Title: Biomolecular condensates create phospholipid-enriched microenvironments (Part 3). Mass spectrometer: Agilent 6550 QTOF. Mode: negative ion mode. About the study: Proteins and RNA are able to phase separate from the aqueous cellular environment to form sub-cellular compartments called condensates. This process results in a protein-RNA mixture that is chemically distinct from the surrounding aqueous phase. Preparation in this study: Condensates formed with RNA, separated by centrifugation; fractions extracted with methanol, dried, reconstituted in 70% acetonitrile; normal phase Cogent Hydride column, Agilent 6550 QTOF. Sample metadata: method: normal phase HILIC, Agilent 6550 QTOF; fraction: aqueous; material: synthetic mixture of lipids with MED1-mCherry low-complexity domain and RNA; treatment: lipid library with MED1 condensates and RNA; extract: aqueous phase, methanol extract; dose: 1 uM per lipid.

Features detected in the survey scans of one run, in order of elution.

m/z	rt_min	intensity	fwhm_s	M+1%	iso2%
486.955	25.85	4.7e3	8	-	-
321.119	25.85	4.3e3	12	-	-
177.092	25.85	4.1e3	7	-	-
229.142	25.85	4.1e3	6	-	-
416.199	25.87	1.6e4	75	-	-
197.081	25.87	1.4e4	131	-	-
227.092	25.87	1.1e4	93	-	-
345.054	25.87	1.1e4	8	-	-
115.040	25.87	1.0e4	66	-	-
231.139	25.87	1.0e4	61	-	-
368.215	25.87	9.5e3	49	-	-
697.041	25.87	8.4e3	8	-	-
183.004	25.87	7.9e3	31	-	-
267.087	25.87	7.6e3	29	-	-
304.115	25.87	6.0e3	23	-	-
107.019	25.87	5.9e3	15	-	-
213.076	25.87	5.9e3	21	-	-
178.016	25.87	4.8e3	7	-	-
351.021	25.89	2.1e4	35	-	-
103.024	25.89	2.1e4	34	-	-
429.211	25.89	2.0e4	185	-	-
399.200	25.89	1.9e4	170	-	-
673.100	25.89	1.9e4	12	-	-
659.085	25.89	1.8e4	18	-	-
347.167	25.89	1.1e4	53	-	-
365.035	25.89	1.1e4	26	-	-
249.185	25.89	1.0e4	88	-	-
345.151	25.89	9.7e3	53	-	-
259.079	25.89	9.7e3	57	-	-
162.043	25.89	9.4e3	57	-	-
398.202	25.89	8.7e3	21	-	-
649.159	25.89	8.6e3	22	-	-
428.214	25.89	8.6e3	45	-	-
413.208	25.89	8.4e3	18	-	-
173.081	25.89	8.1e3	31	-	-
115.004	25.89	7.0e3	27	-	-
137.025	25.89	5.6e3	16	-	-
635.144	25.90	3.3e4	33	26	-
161.936	25.90	9.0e3	34	-	-
657.126	25.92	1.9e4	31	-	-
347.003	25.92	1.4e4	143	-	-
351.046	25.92	1.3e4	40	-	-
145.013	25.92	8.9e3	6	-	-
143.035	25.92	7.5e3	29	-	-
987.173	25.92	7.4e3	5	-	-
237.055	25.93	3.9e4	5	-	-
350.052	25.93	1.7e4	165	-	-
309.034	25.93	1.2e4	68	-	-
201.026	25.93	9.8e3	29	-	-
973.156	25.93	9.3e3	20	-	-
419.029	25.93	7.0e3	17	-	-
242.221	25.93	6.0e3	10	-	-
643.111	25.95	2.7e4	59	-	-
239.032	25.95	1.6e4	153	-	-
203.946	25.95	1.1e4	38	-	-
173.027	25.97	1.9e4	198	-	-
383.206	25.97	1.3e4	105	-	-
115.076	25.97	1.2e4	94	-	-
102.006	25.97	8.7e3	10	-	-
359.004	25.97	8.2e3	15	-	-
951.174	25.97	8.0e3	15	-	-
421.105	25.97	6.6e3	8	-	-
376.986	25.98	8.7e3	43	-	-
971.198	25.98	8.7e3	17	-	-
623.130	25.98	7.8e3	17	-	-
34.968	25.98	7.4e3	13	-	-
165.020	26.00	9.4e3	12	-	-
365.029	26.00	8.6e3	9	-	-
949.216	26.00	8.1e3	11	-	-
139.998	26.00	7.4e3	20	-	-
644.114	26.00	6.7e3	12	-	-
215.041	26.02	1.1e4	20	-	-
154.063	26.02	1.0e4	65	-	-
205.022	26.02	8.5e3	19	-	-
285.077	26.02	7.2e3	25	-	-
222.018	26.02	7.0e3	9	-	-
366.015	26.02	6.9e3	12	-	-
157.088	26.04	1.3e4	104	-	-
208.996	26.04	9.9e3	14	-	-
280.043	26.04	8.6e3	24	-	-
179.016	26.04	8.5e3	21	-	-
332.041	26.07	1.2e4	70	-	-
204.033	26.08	8.6e3	6	-	-
464.115	26.08	7.6e3	17	-	-
236.104	26.08	7.1e3	12	-	-
323.003	26.08	6.3e3	6	-	-
192.033	26.10	2.9e4	114	-	-
348.057	26.10	8.4e3	25	-	-
254.995	26.10	7.9e3	15	-	-
333.037	26.10	7.7e3	19	-	-
674.040	26.10	7.3e3	17	-	-
339.017	26.12	1.1e4	36	-	-
103.039	26.12	8.0e3	35	-	-
227.163	26.12	7.2e3	36	-	-
243.152	26.12	7.1e3	34	-	-
254.147	26.12	7.1e3	4	-	-
349.057	26.13	1.8e4	131	-	-
237.036	26.15	2.1e4	23	-	-
145.049	26.15	1.8e4	14	-	-
287.036	26.15	1.1e4	32	-	-
147.030	26.15	9.2e3	56	-	-
222.016	26.15	8.5e3	13	-	-
247.043	26.15	7.8e3	24	-	-
55.018	26.17	9.5e3	38	-	-
153.010	26.17	9.1e3	14	-	-
303.055	26.18	1.7e4	174	-	-
289.031	26.18	9.8e3	37	-	-
936.204	26.18	8.2e3	24	-	-
216.067	26.18	7.3e3	12	-	-
279.160	26.20	1.2e4	74	-	-
367.176	26.20	9.3e3	29	-	-
211.098	26.20	8.8e3	47	-	-
213.149	26.20	8.2e3	35	-	-
444.109	26.20	7.6e3	17	-	-
266.149	26.20	7.2e3	10	-	-
145.039	26.23	2.3e4	26	-	-
235.161	26.23	1.4e4	106	-	-
328.084	26.23	1.1e4	57	-	-
259.002	26.23	9.9e3	56	-	-
358.995	26.23	9.6e3	13	-	-
102.006	26.23	7.6e3	14	-	-
957.183	26.25	1.5e4	69	-	-
288.034	26.25	1.2e4	79	-	-
87.009	26.25	8.8e3	44	-	-
239.201	26.25	8.4e3	10	-	-
113.989	26.27	9.7e3	44	-	-
445.106	26.27	9.6e3	27	-	-
161.020	26.27	8.7e3	42	-	-
145.049	26.28	1.8e4	8	-	-
133.011	26.28	1.4e4	83	-	-
326.992	26.28	1.3e4	108	-	-
212.138	26.28	8.0e3	7	-	-
130.994	26.30	2.0e4	84	-	-
622.132	26.30	1.2e4	61	-	-
192.991	26.30	1.0e4	68	-	-
132.014	26.30	8.3e3	46	-	-
237.055	26.32	4.0e4	33	-	-
230.987	26.32	9.8e3	66	-	-
281.041	26.32	9.5e3	37	-	-
420.110	26.32	8.7e3	31	-	-
308.194	26.33	1.2e4	97	-	-
935.201	26.35	2.2e4	169	-	-
142.994	26.35	1.1e4	81	-	-
955.224	26.35	8.2e3	26	-	-
465.112	26.36	8.2e3	31	-	-
146.012	26.38	1.8e4	180	-	-
289.233	26.38	9.8e3	8	-	-
294.984	26.40	1.3e4	126	-	-
153.002	26.40	8.7e3	17	-	-
464.115	26.40	8.1e3	12	-	-
207.010	26.41	1.2e4	84	-	-
187.096	26.41	1.0e4	61	-	-
368.215	26.41	9.0e3	7	-	-
208.032	26.41	8.9e3	37	-	-
173.081	26.41	7.7e3	8	-	-
129.092	26.45	1.3e4	128	-	-
187.062	26.45	1.0e4	68	-	-
417.074	26.45	9.3e3	39	-	-
249.034	26.46	8.3e3	41	-	-
231.049	26.50	1.3e4	128	-	-
132.036	26.50	1.1e4	74	-	-
165.020	26.50	8.9e3	17	-	-
295.011	26.51	1.0e4	44	-	-
431.090	26.51	8.9e3	8	-	-
176.021	26.53	1.6e4	165	-	-
341.009	26.53	1.5e4	144	-	-
206.015	26.53	1.1e4	52	-	-
248.040	26.53	1.0e4	47	-	-
203.035	26.53	9.5e3	57	-	-
633.186	26.55	1.5e4	88	-	-
161.936	26.55	8.8e3	4	-	-
192.016	26.56	1.4e4	8	-	-
237.035	26.58	2.2e4	16	-	-
335.045	26.58	1.5e4	132	-	-
180.991	26.60	1.1e4	69	-	-
463.116	26.60	9.9e3	58	-	-
650.101	26.60	9.8e3	56	-	-
113.989	26.65	9.0e3	11	-	-
223.010	26.66	1.2e4	43	-	-
345.152	26.66	9.1e3	14	-	-
445.106	26.66	8.6e3	16	-	-
628.139	26.66	8.4e3	4	-	-
237.059	26.70	3.9e4	16	-	-
277.144	26.71	1.2e4	9	-	-
308.044	26.75	1.6e4	168	-	-
131.071	26.75	1.5e4	147	-	-
176.999	26.75	1.1e4	60	-	-
276.994	26.78	1.6e4	201	-	-
145.014	26.78	1.2e4	30	-	-
87.008	26.80	9.4e3	8	-	-
289.031	26.80	9.1e3	7	-	-
641.152	26.81	2.3e4	145	-	-
276.168	26.81	1.0e4	78	-	-
187.062	26.81	1.0e4	17	-	-
141.092	26.83	1.3e4	86	-	-
209.154	26.83	1.2e4	96	-	-
351.043	26.83	1.1e4	10	-	-
202.999	26.83	1.0e4	34	-	-
289.236	26.84	1.3e4	13	-	-
431.090	26.88	1.0e4	7	-	-
